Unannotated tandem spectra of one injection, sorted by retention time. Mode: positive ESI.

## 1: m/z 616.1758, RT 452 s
25-100%: 557.1635 / 558.1697 / 616.1776
0-25%: 104.1141 / 240.9366 / 301.1482 / 315.1909 / 321.2010 / 336.2161 / 337.1087 / 475.3125 / 487.2787 / 556.1594 / 614.1747

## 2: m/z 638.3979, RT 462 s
25-100%: 184.0744
0-25%: 109.1111 / 164.9313 / 168.0054 / 228.1037 / 271.1168 / 301.1429 / 317.2514 / 339.2384 / 341.3087 / 342.3061 / 362.2722 / 384.1783 / 539.4200

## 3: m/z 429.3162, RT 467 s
25-100%: 429.3177
0-25%: 184.0704 / 201.0945 / 205.2395 / 219.0861 / 226.9793 / 229.1587 / 278.2591 / 324.3270 / 325.3609 / 357.2313 / 365.1953 / 411.7782 / 427.1996

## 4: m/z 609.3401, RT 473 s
25-100%: 609.3389
0-25%: 86.1065 / 97.0346 / 184.0746 / 207.1120 / 236.9115 / 311.2467 / 321.2415 / 333.2571 / 341.2698 / 343.2126 / 478.2638 / 491.2092 / 584.9495

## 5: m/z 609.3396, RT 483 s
25-100%: 609.3376
0-25%: 95.0884 / 142.9481 / 164.9272 / 272.9167 / 296.2371 / 307.2655 / 317.2054 / 335.2485 / 355.0781 / 403.2832 / 420.9204 / 426.2060 / 477.7161

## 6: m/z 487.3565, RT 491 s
25-100%: 487.3622
0-25%: 111.0528 / 121.1050 / 123.0861 / 133.9817 / 195.0105 / 204.0454 / 222.8984 / 251.2419 / 256.8974 / 286.8362 / 315.2050 / 416.1910 / 461.3365

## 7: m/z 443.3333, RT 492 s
25-100%: 443.3332
0-25%: 96.0950 / 143.9480 / 161.0957 / 171.1192 / 184.0759 / 214.0897 / 275.2400 / 277.1097 / 291.2258 / 293.8982 / 300.0745 / 305.2201 / 395.1690

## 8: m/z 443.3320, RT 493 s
25-100%: 443.3356
0-25%: 84.0603 / 133.1086 / 137.0986 / 161.1410 / 187.1439 / 189.9908 / 208.1428 / 212.1336 / 230.0530 / 285.1161 / 292.8866 / 294.9484 / 299.2999

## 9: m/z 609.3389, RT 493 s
25-100%: 609.3358
0-25%: 138.9106 / 140.0844 / 180.1806 / 184.0891 / 229.0682 / 305.2495 / 335.2154 / 379.2186 / 394.9828 / 467.3711 / 469.3800 / 480.3521 / 506.7894

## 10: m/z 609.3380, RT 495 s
25-100%: 609.3401
0-25%: 164.9405 / 184.0720 / 209.0903 / 209.1536 / 270.1291 / 323.2451 / 331.2232 / 331.2554 / 335.3466 / 359.1875 / 470.4015 / 603.8735 / 606.9108

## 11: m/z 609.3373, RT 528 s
25-100%: 609.3400
0-25%: 184.8968 / 197.0952 / 203.8042 / 323.2564 / 329.2452 / 333.2790 / 355.0672 / 357.2468 / 386.1215 / 393.2552 / 606.5103 / 607.3447 / 607.4090

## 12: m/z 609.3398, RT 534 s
25-100%: 609.3334
0-25%: 88.0838 / 124.0914 / 130.0942 / 149.0522 / 195.0963 / 202.0540 / 280.1655 / 283.2675 / 285.2658 / 320.2667 / 325.2353 / 333.2714 / 422.7901

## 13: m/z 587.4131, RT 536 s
25-100%: 587.4113
0-25%: 81.0751 / 185.8874 / 198.8600 / 211.0960 / 284.7930 / 285.6961 / 322.1316 / 333.2636 / 351.1451 / 361.1589 / 371.2297 / 421.2577 / 546.3773

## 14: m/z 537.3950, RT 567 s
25-100%: 537.3953
0-25%: 161.0655 / 165.0878 / 256.1078 / 329.2545 / 400.2870 / 451.2941 / 457.4039 / 466.7058 / 490.3945 / 503.1407 / 523.2825 / 535.3143 / 535.3591

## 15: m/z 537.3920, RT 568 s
25-100%: 537.3918
0-25%: 124.0892 / 146.0206 / 209.0961 / 220.1170 / 267.0896 / 267.1220 / 297.7991 / 301.1461 / 347.3333 / 491.3454 / 493.3541 / 497.3827 / 535.3279

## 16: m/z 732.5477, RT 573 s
25-100%: 184.0750
0-25%: 90.9837 / 129.0510 / 153.0544 / 202.0311 / 226.2458 / 307.1953 / 358.9911 / 392.2932 / 401.2133 / 489.2232 / 537.3912 / 633.5822 / 641.4670

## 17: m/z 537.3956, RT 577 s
25-100%: 537.3969
0-25%: 109.1073 / 123.0467 / 145.0133 / 151.9334 / 179.1104 / 278.1307 / 281.3022 / 369.2081 / 370.2086 / 479.3482 / 497.4111 / 535.2609 / 535.3347

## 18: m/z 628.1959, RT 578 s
25-100%: 223.0641 / 225.0559 / 299.0694 / 355.0713 / 356.0743 / 357.0640 / 373.0875
0-25%: 207.0408 / 268.9745 / 285.0131 / 300.0632 / 301.0597 / 341.0217 / 371.1000

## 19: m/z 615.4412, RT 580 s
25-100%: 615.4440
0-25%: 80.0671 / 135.0862 / 213.0616 / 254.1459 / 290.1552 / 305.1788 / 366.1078 / 369.1874 / 374.3693 / 450.3518 / 557.1632 / 597.4584 / 612.3401

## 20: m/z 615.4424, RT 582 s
25-100%: 615.4395
0-25%: 132.1085 / 167.8509 / 209.0905 / 401.3425 / 403.2393 / 417.2703 / 447.1568 / 454.2337 / 557.1628 / 597.6620 / 612.3428 / 612.5265 / 613.3524

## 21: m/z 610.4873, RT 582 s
25-100%: 311.2934 / 312.2985
0-25%: 103.0640 / 125.1366 / 147.1060 / 205.1599 / 227.2040 / 236.0128 / 237.1961 / 251.1473 / 282.3155 / 565.4231 / 607.3472 / 607.4060

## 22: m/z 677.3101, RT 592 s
25-100%: 537.3938 / 538.3959 / 539.3951
0-25%: 133.0881 / 175.0732 / 217.9871 / 237.1102 / 362.3477 / 402.3455 / 427.8654 / 521.1518 / 549.3357 / 631.8331 / 658.6130

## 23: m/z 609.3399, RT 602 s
25-100%: 96.9250 / 282.3214 / 609.3372
0-25%: 123.1148 / 124.0472 / 125.0255 / 181.0839 / 220.1438 / 264.2679 / 309.1676 / 352.3853 / 439.1853 / 539.3958 / 565.5415

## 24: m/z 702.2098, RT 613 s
25-100%: 149.0501 / 184.0747 / 223.0651 / 225.0455 / 286.0076 / 299.0604 / 341.0219 / 355.0694 / 356.0649 / 357.0648 / 371.0992 / 429.0900
0-25%: 285.0092 / 358.0663

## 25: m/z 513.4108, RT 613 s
25-100%: 513.4118
0-25%: 80.9515 / 99.9301 / 109.1027 / 111.0882 / 121.0654 / 130.0760 / 151.1131 / 315.2328 / 327.1811 / 465.3664 / 511.3766 / 511.4286 / 511.7374

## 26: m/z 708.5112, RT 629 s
25-100%: 495.2644 / 551.3246 / 552.3252 / 607.3907 / 608.3966 / 663.4484 / 664.4514
0-25%: 184.0750 / 384.1278 / 496.2812 / 500.5179 / 553.3303 / 665.4570 / 666.4617

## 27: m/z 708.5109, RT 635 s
25-100%: 495.2665 / 551.3275 / 552.3303 / 607.3880 / 608.3919 / 663.4516 / 664.4537
0-25%: 496.2692 / 553.3330 / 607.4617 / 609.3912 / 610.3984 / 663.5576 / 665.4597

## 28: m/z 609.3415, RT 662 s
25-100%: 282.3143 / 609.3419
0-25%: 115.0814 / 121.0656 / 153.0135 / 175.0976 / 267.1004 / 270.0126 / 283.3300 / 296.3169 / 347.1828 / 398.1158 / 404.2393 / 454.5047

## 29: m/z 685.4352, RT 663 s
25-100%: 685.4338
0-25%: 82.9507 / 124.0938 / 174.9946 / 179.1048 / 200.8694 / 221.1095 / 229.1470 / 307.1579 / 329.2129 / 375.2776 / 551.3465 / 630.1864 / 683.4155

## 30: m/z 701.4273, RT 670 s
25-100%: 197.0891 / 701.4220
0-25%: 136.0880 / 238.1180 / 286.9331 / 323.1661 / 325.2026 / 345.2503 / 380.2448 / 617.4548 / 635.0140 / 697.5698 / 698.5835 / 699.4781

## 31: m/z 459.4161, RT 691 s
25-100%: 251.0833 / 351.2067
0-25%: 239.0839 / 252.0910 / 322.1714 / 350.1990 / 363.2050

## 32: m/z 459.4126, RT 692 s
25-100%: 251.0819 / 351.2062
0-25%: 223.0879 / 239.0824 / 252.0871 / 334.1798 / 350.1982 / 363.2030

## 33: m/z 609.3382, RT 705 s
25-100%: 282.3153 / 283.3148 / 609.3342
0-25%: 114.1277 / 166.1042 / 179.1417 / 229.0834 / 268.2995 / 277.1824 / 296.3273 / 477.7899 / 520.5844 / 554.4960 / 606.5144

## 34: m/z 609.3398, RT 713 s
25-100%: 609.3407
0-25%: 96.0951 / 107.9722 / 216.9115 / 234.9787 / 282.3141 / 283.3288 / 375.2387 / 395.2165 / 441.4709 / 494.5631 / 520.5696 / 521.5911 / 599.2570

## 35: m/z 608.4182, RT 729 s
25-100%: 608.4178
0-25%: 89.0642 / 135.0099 / 282.3202 / 283.3212 / 340.8150 / 345.2070 / 364.2845 / 371.1839 / 401.1111 / 469.5147 / 520.5864 / 542.3981 / 606.5140

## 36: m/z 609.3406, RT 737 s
25-100%: 282.3192 / 609.3389
0-25%: 99.1254 / 133.0894 / 269.0399 / 275.9370 / 297.9957 / 342.3144 / 431.2822 / 520.5858 / 521.5884 / 606.6832 / 607.4119 / 607.5153

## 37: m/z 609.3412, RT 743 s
25-100%: 609.3408
0-25%: 83.0920 / 96.1108 / 107.0141 / 130.1580 / 149.0850 / 181.1591 / 275.1449 / 283.2456 / 440.2112 / 546.8518 / 554.5767 / 566.4644 / 572.4841

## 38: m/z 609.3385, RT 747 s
25-100%: 609.3371
0-25%: 90.8759 / 206.0464 / 216.9222 / 259.0974 / 282.3136 / 351.1786 / 401.2065 / 471.4160 / 520.5832 / 538.5782 / 573.1210 / 606.6819 / 607.5382

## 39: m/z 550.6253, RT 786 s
25-100%: 254.2866 / 282.3069 / 550.6239
0-25%: 120.9907 / 151.1445 / 196.9798 / 208.9776 / 226.2483 / 247.0834 / 250.1675 / 268.8784 / 292.0020 / 300.8762 / 481.2574

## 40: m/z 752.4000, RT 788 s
25-100%: 709.3798 / 710.3793 / 711.3833 / 712.3770
0-25%: 205.1085 / 216.9230 / 295.1057 / 347.1481 / 412.8517 / 532.8198 / 536.1101 / 713.3861 / 750.3572 / 750.4964

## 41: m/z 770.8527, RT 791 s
25-100%: 166.0953 / 226.9545 / 362.9263 / 430.9135
0-25%: 84.0662 / 146.0981 / 150.9844 / 158.9695 / 294.9404 / 300.9371 / 341.3143 / 498.8956 / 627.5402 / 628.5305

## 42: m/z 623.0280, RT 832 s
25-100%: 83.0249 / 102.0588 / 183.1521 / 212.0992 / 216.1364 / 449.5096 / 472.7762 / 490.0292 / 492.7568 / 500.7848 / 505.1760 / 529.8922 / 547.9160 / 603.1074

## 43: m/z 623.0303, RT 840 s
25-100%: 128.8414 / 290.0060 / 331.9556 / 411.8752 / 441.7759 / 453.8313 / 455.9895 / 458.0674 / 472.9015 / 476.3052 / 477.9869 / 487.7744 / 540.0084 / 577.4598

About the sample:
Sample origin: Mus musculus
Mass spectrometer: maXis
Method: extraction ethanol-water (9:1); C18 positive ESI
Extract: ethanol-water (9:1)
Genotype: germ free
Sex: female
Health: healthy
Study: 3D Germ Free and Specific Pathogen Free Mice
